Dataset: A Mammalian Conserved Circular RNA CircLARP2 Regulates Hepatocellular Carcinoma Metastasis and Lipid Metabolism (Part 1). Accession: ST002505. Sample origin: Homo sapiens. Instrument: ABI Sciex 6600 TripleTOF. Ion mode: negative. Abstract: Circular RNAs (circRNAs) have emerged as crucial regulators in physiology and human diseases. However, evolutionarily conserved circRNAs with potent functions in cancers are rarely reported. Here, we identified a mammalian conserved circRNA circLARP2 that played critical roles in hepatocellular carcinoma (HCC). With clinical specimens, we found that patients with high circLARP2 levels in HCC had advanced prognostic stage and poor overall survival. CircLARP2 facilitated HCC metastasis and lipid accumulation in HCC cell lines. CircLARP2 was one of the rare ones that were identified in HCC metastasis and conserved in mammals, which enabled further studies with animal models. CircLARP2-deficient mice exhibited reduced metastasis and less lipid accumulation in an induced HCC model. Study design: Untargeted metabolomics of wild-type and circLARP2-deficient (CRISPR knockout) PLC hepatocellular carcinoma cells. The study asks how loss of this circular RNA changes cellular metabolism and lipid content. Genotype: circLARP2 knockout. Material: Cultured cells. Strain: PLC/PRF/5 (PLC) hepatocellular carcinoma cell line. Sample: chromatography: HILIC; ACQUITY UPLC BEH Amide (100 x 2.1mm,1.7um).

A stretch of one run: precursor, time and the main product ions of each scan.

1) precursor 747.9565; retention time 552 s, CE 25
vs (over 50%) at m/z 687.548.
s (15 to 50%) at m/z 688.551, 168.043.
m (4 to 15%) at m/z 78.958.

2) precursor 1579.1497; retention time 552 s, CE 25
vs (over 50%) at m/z 687.547.
m (4 to 15%) at m/z 816.560, 327.236, 281.249, 168.043, 78.958.
w (up to 4%) at m/z 688.545, 283.243.

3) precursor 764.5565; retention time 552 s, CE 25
vs (over 50%) at m/z 345.244, 303.228, 302.222, 301.218, 282.253, 281.249.
s (15 to 50%) at m/z 687.551, 436.287, 329.250, 304.236, 283.256, 280.239, 258.232, 140.012.

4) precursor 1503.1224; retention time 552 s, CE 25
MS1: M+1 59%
vs (over 50%) at m/z 687.550.
m (4 to 15%) at m/z 1146.783, 740.535, 688.553, 625.347, 489.103, 307.265, 301.951, 265.180, 168.042, 126.580, 78.958.

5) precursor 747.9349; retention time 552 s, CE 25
vs (over 50%) at m/z 687.548.
s (15 to 50%) at m/z 688.552, 168.043.
m (4 to 15%) at m/z 78.958.

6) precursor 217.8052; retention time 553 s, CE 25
vs (over 50%) at m/z 99.477.

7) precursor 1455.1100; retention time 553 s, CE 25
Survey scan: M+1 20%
vs (over 50%) at m/z 689.554, 688.551, 687.548.
m (4 to 15%) at m/z 692.519, 691.518, 690.512, 255.234, 227.202, 168.043, 78.958.
w (up to 4%) at m/z 256.237, 228.205.

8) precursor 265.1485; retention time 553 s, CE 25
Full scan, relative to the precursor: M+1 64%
vs (over 50%) at m/z 265.149.
m (4 to 15%) at m/z 96.959.
w (up to 4%) at m/z 249.508, 233.485, 192.448, 131.584, 101.078, 79.676.

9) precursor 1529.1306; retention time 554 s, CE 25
vs (over 50%) at m/z 687.549.
m (4 to 15%) at m/z 1371.817, 766.553, 752.055, 481.469, 419.690, 355.826, 168.043.
w (up to 4%) at m/z 728.576, 87.011.

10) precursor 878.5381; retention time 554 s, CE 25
vs (over 50%) at m/z 818.564, 328.238, 327.234, 282.253, 281.250.
s (15 to 50%) at m/z 329.241, 284.248, 283.247, 174.956.
m (4 to 15%) at m/z 508.333, 507.331, 224.070, 168.043, 146.961.

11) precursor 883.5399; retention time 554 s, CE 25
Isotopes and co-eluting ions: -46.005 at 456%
vs (over 50%) at m/z 883.546, 112.985.
s (15 to 50%) at m/z 745.631, 723.682, 716.900, 439.691, 303.235, 301.946, 282.191, 241.014.

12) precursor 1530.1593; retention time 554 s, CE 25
vs (over 50%) at m/z 687.548.
s (15 to 50%) at m/z 688.548.
m (4 to 15%) at m/z 822.582, 710.683, 380.308, 168.043, 78.958.
w (up to 4%) at m/z 1149.994, 126.290, 79.691.

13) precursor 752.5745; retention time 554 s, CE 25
vs (over 50%) at m/z 692.518, 256.237, 255.234, 228.206, 227.202.
s (15 to 50%) at m/z 257.240, 229.208.
m (4 to 15%) at m/z 691.515, 690.515, 168.043.
w (up to 4%) at m/z 482.318, 481.317, 454.288, 453.284.

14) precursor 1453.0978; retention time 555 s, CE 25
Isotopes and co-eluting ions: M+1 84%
vs (over 50%) at m/z 687.548.
m (4 to 15%) at m/z 690.510, 688.554, 255.234, 227.202, 168.043.
w (up to 4%) at m/z 689.556, 78.958.

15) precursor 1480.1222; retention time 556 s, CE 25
vs (over 50%) at m/z 688.551, 687.548.
m (4 to 15%) at m/z 717.531, 716.526, 281.249, 227.202, 168.043, 78.958.
w (up to 4%) at m/z 1436.976, 514.118, 282.252.

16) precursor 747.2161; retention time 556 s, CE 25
vs (over 50%) at m/z 687.548.
s (15 to 50%) at m/z 168.043.
m (4 to 15%) at m/z 78.958.
w (up to 4%) at m/z 283.265.

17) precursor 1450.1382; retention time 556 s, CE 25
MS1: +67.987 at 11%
vs (over 50%) at m/z 687.548.
m (4 to 15%) at m/z 168.043, 78.958.
w (up to 4%) at m/z 747.569, 688.555.

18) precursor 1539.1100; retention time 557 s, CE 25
vs (over 50%) at m/z 836.541, 835.534, 419.257, 283.266, 152.996.
s (15 to 50%) at m/z 749.511, 748.495, 747.498, 688.547, 420.262, 284.270, 281.250, 241.013, 78.958.

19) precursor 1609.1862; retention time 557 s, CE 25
vs (over 50%) at m/z 687.548.
s (15 to 50%) at m/z 860.615.
m (4 to 15%) at m/z 816.562, 716.529, 630.491, 616.476, 327.236, 281.249, 227.202, 174.956, 168.043, 89.024.
w (up to 4%) at m/z 101.023, 78.958.

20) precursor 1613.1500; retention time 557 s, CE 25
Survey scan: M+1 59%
vs (over 50%) at m/z 861.617, 860.614, 227.202.
s (15 to 50%) at m/z 691.516, 690.504, 301.904, 255.234, 179.056, 174.956, 161.046, 113.024, 101.024, 89.024.
m (4 to 15%) at m/z 688.553.

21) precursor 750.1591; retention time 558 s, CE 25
vs (over 50%) at m/z 690.511, 255.234, 227.202.
m (4 to 15%) at m/z 480.311, 452.280.
w (up to 4%) at m/z 303.234, 224.069, 168.043.

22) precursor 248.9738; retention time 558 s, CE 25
vs (over 50%) at m/z 248.974.
w (up to 4%) at m/z 127.093, 112.985, 105.006, 99.959.

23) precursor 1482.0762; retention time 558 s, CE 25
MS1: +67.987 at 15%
vs (over 50%) at m/z 716.526, 690.510, 255.234, 227.202.
s (15 to 50%) at m/z 281.250, 253.218.
m (4 to 15%) at m/z 750.521, 689.555, 688.549, 687.547, 168.043.
w (up to 4%) at m/z 717.526, 452.280, 224.070.

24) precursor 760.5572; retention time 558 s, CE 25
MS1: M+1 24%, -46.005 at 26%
vs (over 50%) at m/z 281.249, 271.229.
s (15 to 50%) at m/z 714.557, 700.529, 534.490, 253.218, 251.203.
m (4 to 15%) at m/z 760.546, 552.506, 301.904, 255.232, 119.034, 101.024, 89.024.

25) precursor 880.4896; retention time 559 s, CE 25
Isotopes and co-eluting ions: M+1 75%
vs (over 50%) at m/z 174.956.
s (15 to 50%) at m/z 301.946, 146.961.
m (4 to 15%) at m/z 339.144, 152.147, 100.135.

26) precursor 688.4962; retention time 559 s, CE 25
vs (over 50%) at m/z 168.043.
s (15 to 50%) at m/z 78.958.
m (4 to 15%) at m/z 169.047, 122.985.

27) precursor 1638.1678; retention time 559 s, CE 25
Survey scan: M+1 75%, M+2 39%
vs (over 50%) at m/z 860.617, 174.956.
s (15 to 50%) at m/z 716.525, 301.904, 281.250, 255.233, 253.219, 227.203, 146.961, 89.024.
m (4 to 15%) at m/z 680.558, 179.056, 161.046, 101.024.

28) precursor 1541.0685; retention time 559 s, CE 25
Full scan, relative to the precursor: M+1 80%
vs (over 50%) at m/z 835.536, 419.260, 283.266.
s (15 to 50%) at m/z 834.528, 748.507, 747.505, 517.539, 414.406, 368.622, 328.239, 284.267, 255.235, 152.996, 78.958.

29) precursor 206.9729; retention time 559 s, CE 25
vs (over 50%) at m/z 162.983.
s (15 to 50%) at m/z 206.973.
m (4 to 15%) at m/z 118.992.

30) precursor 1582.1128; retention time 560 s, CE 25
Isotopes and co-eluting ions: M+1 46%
vs (over 50%) at m/z 790.530, 716.534, 327.234, 255.234, 227.202.
s (15 to 50%) at m/z 392.309, 373.789, 281.250, 200.023, 124.255.

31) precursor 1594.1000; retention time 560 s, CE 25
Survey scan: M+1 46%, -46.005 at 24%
vs (over 50%) at m/z 862.557, 861.553, 281.249.
s (15 to 50%) at m/z 282.253, 241.013.
m (4 to 15%) at m/z 579.298, 417.241, 152.996, 78.958.
w (up to 4%) at m/z 614.201, 536.253, 118.027, 85.954.

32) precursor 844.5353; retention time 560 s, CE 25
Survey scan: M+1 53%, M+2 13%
vs (over 50%) at m/z 112.985.

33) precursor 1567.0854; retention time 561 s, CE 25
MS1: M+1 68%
vs (over 50%) at m/z 835.538, 283.266.
s (15 to 50%) at m/z 861.555, 834.526, 748.502, 747.499, 437.266, 419.257, 284.268, 281.250, 152.995, 78.958.
m (4 to 15%) at m/z 420.264, 241.013.

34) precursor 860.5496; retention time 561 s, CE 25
vs (over 50%) at m/z 309.281, 101.024, 89.024.
s (15 to 50%) at m/z 773.511, 698.562, 680.547, 536.507, 445.276, 179.056, 161.045, 152.996, 143.034, 119.034, 113.024.

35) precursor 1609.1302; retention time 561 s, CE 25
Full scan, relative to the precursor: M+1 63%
vs (over 50%) at m/z 817.560, 716.526, 327.233, 281.250, 253.218.
s (15 to 50%) at m/z 816.559, 717.526, 518.412, 455.600, 301.956, 255.234, 221.702, 174.956, 153.667.

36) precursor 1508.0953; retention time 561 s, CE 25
vs (over 50%) at m/z 716.527, 253.218.
s (15 to 50%) at m/z 281.250, 255.234, 227.202.
m (4 to 15%) at m/z 776.549, 480.311.
w (up to 4%) at m/z 168.043.

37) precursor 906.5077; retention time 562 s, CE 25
vs (over 50%) at m/z 860.616, 174.956.
s (15 to 50%) at m/z 146.961, 101.024, 89.024.
m (4 to 15%) at m/z 698.555, 536.509, 301.955, 179.056, 161.045, 143.034, 119.034, 113.024.
w (up to 4%) at m/z 487.668.

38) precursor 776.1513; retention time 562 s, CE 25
vs (over 50%) at m/z 716.527, 253.218.
s (15 to 50%) at m/z 281.250, 255.234, 227.202.
m (4 to 15%) at m/z 480.311.
w (up to 4%) at m/z 224.070, 168.043.

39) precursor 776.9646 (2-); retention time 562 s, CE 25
vs (over 50%) at m/z 716.527, 253.218.
s (15 to 50%) at m/z 717.531, 281.250, 255.234, 227.202.
m (4 to 15%) at m/z 480.312, 256.238, 254.222.
w (up to 4%) at m/z 282.253, 168.043.

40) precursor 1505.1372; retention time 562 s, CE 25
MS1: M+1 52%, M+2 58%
vs (over 50%) at m/z 713.563.
m (4 to 15%) at m/z 716.526, 301.949, 281.249, 253.218, 168.043, 78.958.
w (up to 4%) at m/z 773.555, 714.569, 255.235.

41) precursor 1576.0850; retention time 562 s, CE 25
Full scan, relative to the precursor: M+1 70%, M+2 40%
vs (over 50%) at m/z 112.985.
m (4 to 15%) at m/z 716.527, 253.218.
w (up to 4%) at m/z 1088.024, 410.742, 255.233.

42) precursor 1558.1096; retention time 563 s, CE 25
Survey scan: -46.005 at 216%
vs (over 50%) at m/z 766.542, 716.528, 303.234, 255.234, 253.218.
s (15 to 50%) at m/z 281.250.
m (4 to 15%) at m/z 484.457, 480.312, 350.731, 301.888, 301.820, 194.967, 167.465, 146.903.

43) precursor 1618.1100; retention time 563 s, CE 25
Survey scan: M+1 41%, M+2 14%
vs (over 50%) at m/z 886.557, 885.554.
s (15 to 50%) at m/z 303.234, 283.265, 241.013.
m (4 to 15%) at m/z 582.318, 581.312, 419.259, 304.237, 297.040, 284.269, 223.002, 152.995, 78.958.

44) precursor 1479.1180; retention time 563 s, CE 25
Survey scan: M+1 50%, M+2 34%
vs (over 50%) at m/z 687.547.
m (4 to 15%) at m/z 716.525, 301.949, 253.219, 168.043.
w (up to 4%) at m/z 1054.227, 747.578, 419.881, 281.251, 266.858, 255.235, 207.851, 113.887, 78.958.

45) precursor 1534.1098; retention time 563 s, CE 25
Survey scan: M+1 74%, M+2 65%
vs (over 50%) at m/z 742.542, 253.218.
s (15 to 50%) at m/z 716.526, 281.249, 255.234.
w (up to 4%) at m/z 802.559, 716.667, 480.310, 478.302, 281.282, 227.203.

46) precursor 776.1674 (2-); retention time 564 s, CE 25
vs (over 50%) at m/z 716.527, 253.218.
s (15 to 50%) at m/z 281.250, 255.234.
m (4 to 15%) at m/z 480.313, 227.202.
w (up to 4%) at m/z 168.043.

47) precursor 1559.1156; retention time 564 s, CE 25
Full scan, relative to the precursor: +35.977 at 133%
vs (over 50%) at m/z 767.547, 766.541, 717.531, 716.528, 303.235, 255.234, 253.218.
s (15 to 50%) at m/z 304.238, 281.251, 256.237, 254.221.
m (4 to 15%) at m/z 481.316, 480.311, 227.203.

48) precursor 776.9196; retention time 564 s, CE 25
vs (over 50%) at m/z 253.218.
s (15 to 50%) at m/z 716.527, 281.250, 255.234.
m (4 to 15%) at m/z 717.530, 480.311, 254.222, 227.202.
w (up to 4%) at m/z 256.237, 168.043.

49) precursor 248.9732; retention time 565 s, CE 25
vs (over 50%) at m/z 248.974.
w (up to 4%) at m/z 129.086.

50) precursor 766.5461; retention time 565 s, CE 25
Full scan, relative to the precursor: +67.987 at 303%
vs (over 50%) at m/z 303.234.
s (15 to 50%) at m/z 766.543, 255.234.
m (4 to 15%) at m/z 480.312, 259.244, 253.219, 168.043.
w (up to 4%) at m/z 224.070.

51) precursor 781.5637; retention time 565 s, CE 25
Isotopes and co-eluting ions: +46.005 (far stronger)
vs (over 50%) at m/z 721.541, 255.226, 254.222.
s (15 to 50%) at m/z 651.578, 602.010, 519.890, 463.086, 399.275, 256.228, 253.218, 198.927.

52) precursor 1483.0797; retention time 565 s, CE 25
vs (over 50%) at m/z 717.536, 255.234, 253.219, 227.203.
s (15 to 50%) at m/z 1277.851, 716.519, 691.520, 690.515, 508.608, 328.808, 256.236, 254.221, 243.828, 133.156.

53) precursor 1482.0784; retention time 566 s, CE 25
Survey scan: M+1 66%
vs (over 50%) at m/z 716.529, 690.516, 255.234, 253.219, 227.202.
s (15 to 50%) at m/z 858.318, 695.374, 689.572, 301.951, 221.024.

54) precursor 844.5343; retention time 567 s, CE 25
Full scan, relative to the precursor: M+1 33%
vs (over 50%) at m/z 112.985.
w (up to 4%) at m/z 301.901.

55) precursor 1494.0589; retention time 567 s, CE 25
vs (over 50%) at m/z 762.511, 327.234, 255.234.
s (15 to 50%) at m/z 452.279, 283.243.
m (4 to 15%) at m/z 761.516, 674.491, 229.197, 196.038, 152.995, 140.012, 78.958.
w (up to 4%) at m/z 673.487, 391.228.

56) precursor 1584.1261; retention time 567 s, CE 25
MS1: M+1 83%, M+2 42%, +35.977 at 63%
vs (over 50%) at m/z 766.543, 742.543, 303.234, 281.250, 255.234, 253.218.
s (15 to 50%) at m/z 792.557, 716.529, 329.250.
m (4 to 15%) at m/z 506.317, 480.314, 259.244, 253.247, 168.043.

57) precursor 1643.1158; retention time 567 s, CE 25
vs (over 50%) at m/z 885.554.
s (15 to 50%) at m/z 303.234, 283.265, 241.012.
m (4 to 15%) at m/z 911.572, 861.553, 581.312, 419.258, 152.995, 78.958.
w (up to 4%) at m/z 599.321, 297.039, 223.002, 75.110.

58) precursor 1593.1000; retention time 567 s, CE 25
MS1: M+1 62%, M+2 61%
vs (over 50%) at m/z 861.554.
s (15 to 50%) at m/z 281.249.
m (4 to 15%) at m/z 748.499, 579.302, 419.261, 417.243, 283.265, 241.013, 223.001, 152.996, 112.932, 78.958.

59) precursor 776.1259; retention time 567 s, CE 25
vs (over 50%) at m/z 253.218.
s (15 to 50%) at m/z 716.527, 255.234.
m (4 to 15%) at m/z 480.311, 281.250, 227.202.
w (up to 4%) at m/z 168.043.

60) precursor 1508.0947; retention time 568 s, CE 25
vs (over 50%) at m/z 716.527, 253.218.
s (15 to 50%) at m/z 255.234.
m (4 to 15%) at m/z 480.312, 281.250, 227.202.
w (up to 4%) at m/z 776.552, 168.044.

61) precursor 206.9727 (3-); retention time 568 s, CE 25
vs (over 50%) at m/z 206.973, 162.983.
m (4 to 15%) at m/z 118.993.
w (up to 4%) at m/z 548.230, 342.986, 123.791, 108.269, 104.138, 79.822.

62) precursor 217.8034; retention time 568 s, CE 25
vs (over 50%) at m/z 163.960, 94.924, 80.023.

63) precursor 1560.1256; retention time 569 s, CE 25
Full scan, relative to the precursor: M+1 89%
vs (over 50%) at m/z 742.543, 281.250, 253.218.
m (4 to 15%) at m/z 506.325, 303.234, 255.234, 254.223.
w (up to 4%) at m/z 802.566, 767.550, 766.541, 743.547, 717.531, 478.298, 304.237.

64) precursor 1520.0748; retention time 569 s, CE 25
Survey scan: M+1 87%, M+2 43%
vs (over 50%) at m/z 762.512, 327.234, 255.234.
s (15 to 50%) at m/z 788.524, 283.244, 281.250.
m (4 to 15%) at m/z 674.488, 452.282, 391.228, 229.198, 196.038, 152.996, 140.012, 78.958.

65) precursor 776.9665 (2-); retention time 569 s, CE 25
vs (over 50%) at m/z 716.528, 255.234, 253.218.
s (15 to 50%) at m/z 717.531.
m (4 to 15%) at m/z 480.312, 281.250, 256.237, 254.222.
w (up to 4%) at m/z 227.202, 168.043.

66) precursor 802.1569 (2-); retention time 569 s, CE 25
vs (over 50%) at m/z 742.543, 281.250, 253.218.
m (4 to 15%) at m/z 506.328.
w (up to 4%) at m/z 478.295.

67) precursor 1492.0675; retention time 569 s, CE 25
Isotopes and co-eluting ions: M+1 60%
vs (over 50%) at m/z 760.516, 673.485, 391.225, 255.234.
s (15 to 50%) at m/z 409.237, 281.249, 152.996, 78.958.
m (4 to 15%) at m/z 1474.793, 419.262, 417.241, 301.877, 283.266, 253.217.

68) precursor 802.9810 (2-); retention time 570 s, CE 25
vs (over 50%) at m/z 742.543, 281.250, 253.218.
s (15 to 50%) at m/z 743.546.
m (4 to 15%) at m/z 506.328, 478.298, 282.253, 254.222.
w (up to 4%) at m/z 168.043.

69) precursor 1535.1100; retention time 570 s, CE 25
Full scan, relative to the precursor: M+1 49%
vs (over 50%) at m/z 253.218.
s (15 to 50%) at m/z 743.546, 742.543, 717.530, 716.527, 281.250, 255.234, 254.221.
m (4 to 15%) at m/z 282.253, 256.237.
w (up to 4%) at m/z 506.323, 480.310, 478.295, 168.043.

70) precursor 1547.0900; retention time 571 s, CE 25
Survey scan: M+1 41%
vs (over 50%) at m/z 789.534, 788.524, 327.235, 281.250.
s (15 to 50%) at m/z 478.294, 328.237, 283.245, 282.254.
m (4 to 15%) at m/z 479.299, 284.248, 281.283, 196.038, 140.012, 78.958.

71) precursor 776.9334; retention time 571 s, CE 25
vs (over 50%) at m/z 253.218.
s (15 to 50%) at m/z 716.527, 255.234.
m (4 to 15%) at m/z 717.530, 480.311, 254.221.
w (up to 4%) at m/z 281.250, 256.237, 227.203, 168.043.

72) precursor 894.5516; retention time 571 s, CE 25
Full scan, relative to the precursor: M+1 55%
vs (over 50%) at m/z 112.985.
s (15 to 50%) at m/z 510.426.
m (4 to 15%) at m/z 253.966, 81.034.

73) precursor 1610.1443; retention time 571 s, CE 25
vs (over 50%) at m/z 792.557, 742.543, 329.250, 303.235, 281.250, 253.218.
s (15 to 50%) at m/z 255.235.
m (4 to 15%) at m/z 818.575, 506.328, 480.309, 478.295, 253.247, 253.189.
w (up to 4%) at m/z 83.331.

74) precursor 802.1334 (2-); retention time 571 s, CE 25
vs (over 50%) at m/z 742.543, 281.250, 253.218.
m (4 to 15%) at m/z 506.327.
w (up to 4%) at m/z 478.296.

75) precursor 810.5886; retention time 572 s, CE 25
vs (over 50%) at m/z 750.562, 419.259, 283.265, 255.234, 227.202, 152.995.
s (15 to 50%) at m/z 723.500, 437.269, 303.234, 301.219, 78.958.
m (4 to 15%) at m/z 466.335, 281.251, 277.219.

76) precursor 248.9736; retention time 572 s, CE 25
vs (over 50%) at m/z 248.974.
w (up to 4%) at m/z 134.923, 102.905.

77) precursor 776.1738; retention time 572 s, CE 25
vs (over 50%) at m/z 253.218.
s (15 to 50%) at m/z 716.527, 255.234.
m (4 to 15%) at m/z 480.312.
w (up to 4%) at m/z 281.250, 168.043.

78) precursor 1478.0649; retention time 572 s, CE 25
vs (over 50%) at m/z 720.500, 301.218.
s (15 to 50%) at m/z 436.284, 257.229.
m (4 to 15%) at m/z 418.277.
w (up to 4%) at m/z 302.221, 203.181, 140.012.

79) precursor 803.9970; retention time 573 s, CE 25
vs (over 50%) at m/z 282.253, 281.250, 254.222, 253.218.
s (15 to 50%) at m/z 744.551, 743.546.
m (4 to 15%) at m/z 283.256, 255.227, 168.043.
w (up to 4%) at m/z 507.331, 506.327, 478.297, 301.900, 254.253.

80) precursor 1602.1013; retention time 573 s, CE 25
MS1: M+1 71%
vs (over 50%) at m/z 112.985.
m (4 to 15%) at m/z 1206.915, 1141.535, 494.922, 409.984, 315.591, 253.219, 95.868, 87.742, 85.032.

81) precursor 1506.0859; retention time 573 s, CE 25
vs (over 50%) at m/z 748.526, 747.525, 281.250.
s (15 to 50%) at m/z 688.546, 687.546, 282.253, 255.234, 253.218.
m (4 to 15%) at m/z 742.538, 714.560, 479.494, 301.218, 256.239, 152.995.

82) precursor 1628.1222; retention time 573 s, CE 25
vs (over 50%) at m/z 112.985.
m (4 to 15%) at m/z 890.965, 600.708, 338.662, 310.346, 301.879, 244.368, 99.557, 95.300, 77.705.

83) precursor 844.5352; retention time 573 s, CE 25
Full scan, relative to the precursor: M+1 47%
vs (over 50%) at m/z 112.985.
m (4 to 15%) at m/z 301.899.
w (up to 4%) at m/z 260.570.

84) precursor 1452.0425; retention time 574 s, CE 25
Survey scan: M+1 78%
vs (over 50%) at m/z 720.501, 301.218.
s (15 to 50%) at m/z 436.284, 257.229.
m (4 to 15%) at m/z 720.638, 418.276.
w (up to 4%) at m/z 597.694, 341.861, 291.691, 270.729, 215.172, 203.181, 196.039, 78.958.

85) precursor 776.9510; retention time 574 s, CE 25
vs (over 50%) at m/z 253.218.
s (15 to 50%) at m/z 716.528, 255.234.
m (4 to 15%) at m/z 717.530, 256.237, 254.222.
w (up to 4%) at m/z 480.311, 168.043.

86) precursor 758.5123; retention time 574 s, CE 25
vs (over 50%) at m/z 251.202.
s (15 to 50%) at m/z 698.519, 327.235.
m (4 to 15%) at m/z 464.318, 448.288, 283.245.
w (up to 4%) at m/z 758.522, 430.273, 390.017, 232.983, 229.196, 133.828, 112.119.

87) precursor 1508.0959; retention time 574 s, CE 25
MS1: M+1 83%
vs (over 50%) at m/z 716.527, 253.218.
s (15 to 50%) at m/z 255.234.
m (4 to 15%) at m/z 480.316, 281.250.
w (up to 4%) at m/z 776.548, 690.566, 689.562, 168.043.

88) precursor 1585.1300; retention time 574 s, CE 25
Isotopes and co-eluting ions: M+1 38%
vs (over 50%) at m/z 303.234, 281.250, 255.234, 253.218.
s (15 to 50%) at m/z 793.560, 792.565, 717.531, 716.529, 329.249, 304.238, 282.252, 256.237, 254.222.
m (4 to 15%) at m/z 301.951.

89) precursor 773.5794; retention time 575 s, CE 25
vs (over 50%) at m/z 713.563, 281.250.
m (4 to 15%) at m/z 327.234, 168.043, 152.996.
w (up to 4%) at m/z 509.292, 491.283, 417.244, 283.244, 279.233, 78.958.

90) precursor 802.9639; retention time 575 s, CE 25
vs (over 50%) at m/z 281.250, 253.218.
s (15 to 50%) at m/z 743.547, 742.543, 279.234.
m (4 to 15%) at m/z 282.254, 255.234, 254.222, 168.043.
w (up to 4%) at m/z 506.328, 478.295, 280.238, 224.070.

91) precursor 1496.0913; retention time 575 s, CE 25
vs (over 50%) at m/z 716.523, 704.534, 255.234, 253.218, 241.218.
s (15 to 50%) at m/z 738.507, 480.314, 305.250, 303.236, 281.250, 277.218, 227.202.
m (4 to 15%) at m/z 1208.432, 222.115.
